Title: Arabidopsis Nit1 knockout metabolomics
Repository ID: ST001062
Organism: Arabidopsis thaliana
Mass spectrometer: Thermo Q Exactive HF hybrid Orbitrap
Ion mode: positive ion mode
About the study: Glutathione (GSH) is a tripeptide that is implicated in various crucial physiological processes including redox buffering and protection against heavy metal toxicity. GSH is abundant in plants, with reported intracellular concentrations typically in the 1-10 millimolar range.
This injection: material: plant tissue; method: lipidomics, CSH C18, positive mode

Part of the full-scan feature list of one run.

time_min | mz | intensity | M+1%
9.13 | 785.1345 | 7.0e5 | -
9.13 | 161.1325 | 7.0e5 | -
9.13 | 187.4207 | 6.8e5 | -
9.13 | 190.1672 | 6.4e5 | -
9.13 | 382.3552 | 6.1e5 | -
9.14 | 327.3047 | 3.2e6 | 35
9.14 | 217.1952 | 3.1e6 | 16
9.14 | 355.3363 | 1.3e6 | -
9.14 | 784.3338 | 8.8e5 | -
9.14 | 407.3676 | 8.6e5 | 33
9.14 | 461.4148 | 6.5e5 | -
9.14 | 123.1169 | 5.4e5 | -
9.15 | 381.3519 | 2.6e6 | -
9.15 | 203.1796 | 1.9e6 | -
9.15 | 847.6479 | 1.4e6 | -
9.15 | 339.3050 | 1.4e6 | 38
9.15 | 271.2423 | 1.3e6 | -
9.15 | 475.4300 | 1.2e6 | -
9.15 | 790.8273 | 1.0e6 | -
9.15 | 786.8063 | 9.0e5 | -
9.15 | 529.4772 | 8.4e5 | -
9.15 | 422.3865 | 8.1e5 | -
9.15 | 147.1169 | 7.8e5 | -
9.15 | 736.6612 | 7.1e5 | -
9.15 | 197.4186 | 7.0e5 | -
9.15 | 490.4495 | 6.8e5 | -
9.15 | 159.1169 | 6.4e5 | -
9.15 | 666.6180 | 5.6e5 | -
9.15 | 785.1156 | 5.4e5 | -
9.16 | 741.6171 | 2.3e6 | -
9.16 | 439.3937 | 1.8e6 | 34
9.16 | 200.0739 | 9.8e5 | -
9.16 | 268.3002 | 9.6e5 | -
9.16 | 191.0705 | 9.0e5 | -
9.16 | 745.6697 | 8.3e5 | -
9.16 | 350.2546 | 8.1e5 | -
9.16 | 544.4962 | 5.6e5 | -
9.17 | 805.6618 | 3.4e6 | 71
9.17 | 994.3308 | 3.0e6 | 72
9.17 | 778.7047 | 7.6e5 | -
9.17 | 849.6473 | 7.1e5 | -
9.17 | 209.0809 | 1.1e6 | -
9.17 | 848.6514 | 8.1e5 | -
9.17 | 1038.8859 | 6.4e5 | 85
9.17 | 1043.8409 | 6.0e5 | -
9.18 | 864.6325 | 2.3e6 | 70
9.18 | 1008.8380 | 6.4e5 | -
9.19 | 214.1015 | 1.4e6 | -
9.19 | 214.0740 | 7.3e5 | -
9.21 | 706.6507 | 5.9e5 | 47
9.22 | 413.2666 | 1.5e6 | 33
9.23 | 324.2172 | 8.1e5 | -
9.23 | 226.9516 | 7.2e5 | -
9.24 | 654.6190 | 2.2e6 | 48
9.24 | 214.1013 | 1.4e6 | -
9.24 | 787.6739 | 1.0e6 | 63
9.24 | 765.6922 | 8.9e5 | -
9.25 | 125.6991 | 5.2e6 | -
9.25 | 125.4801 | 3.6e6 | 31
9.25 | 125.5910 | 3.5e6 | 12
9.25 | 125.3689 | 3.1e6 | -
9.25 | 125.8100 | 2.8e6 | -
9.25 | 282.5736 | 2.5e6 | 39
9.25 | 282.3239 | 2.4e6 | -
9.25 | 282.0738 | 2.2e6 | -
9.25 | 1129.4637 | 1.9e6 | 90
9.25 | 1155.3268 | 1.8e6 | 110
9.25 | 282.8233 | 1.6e6 | 27
9.25 | 1179.3266 | 1.6e6 | 88
9.25 | 282.5835 | 1.5e6 | 38
9.25 | 282.3339 | 1.5e6 | -
9.25 | 1129.4346 | 1.4e6 | 100
9.25 | 1113.2912 | 1.3e6 | 88
9.25 | 1129.1705 | 1.3e6 | 101
9.25 | 282.0839 | 1.2e6 | -
9.25 | 282.8334 | 1.1e6 | 21
9.25 | 1198.3954 | 6.8e5 | 89
9.25 | 1129.5054 | 5.8e5 | -
9.25 | 216.9229 | 5.7e5 | -
9.25 | 126.0320 | 5.5e5 | -
9.27 | 214.1006 | 1.3e6 | -
9.28 | 141.0005 | 4.4e6 | -
9.28 | 160.0229 | 6.7e5 | -
9.30 | 191.6647 | 3.9e6 | 16
9.30 | 191.9097 | 3.4e6 | -
9.30 | 787.5805 | 2.5e6 | 51
9.30 | 191.9153 | 2.2e6 | -
9.30 | 151.0755 | 1.8e6 | -
9.30 | 353.2479 | 7.7e5 | -
9.30 | 599.4829 | 7.4e5 | 27
9.30 | 668.5487 | 7.2e5 | -
9.30 | 793.6615 | 6.4e5 | -
9.30 | 463.3574 | 6.2e5 | -
9.30 | 191.1067 | 5.8e5 | -
9.30 | 341.3207 | 5.7e5 | -
9.31 | 964.8428 | 1.5e6 | 93
9.31 | 829.5655 | 1.1e6 | 71
9.31 | 667.5462 | 8.0e5 | -
9.31 | 304.2104 | 7.5e5 | -
9.31 | 489.3732 | 6.7e5 | -
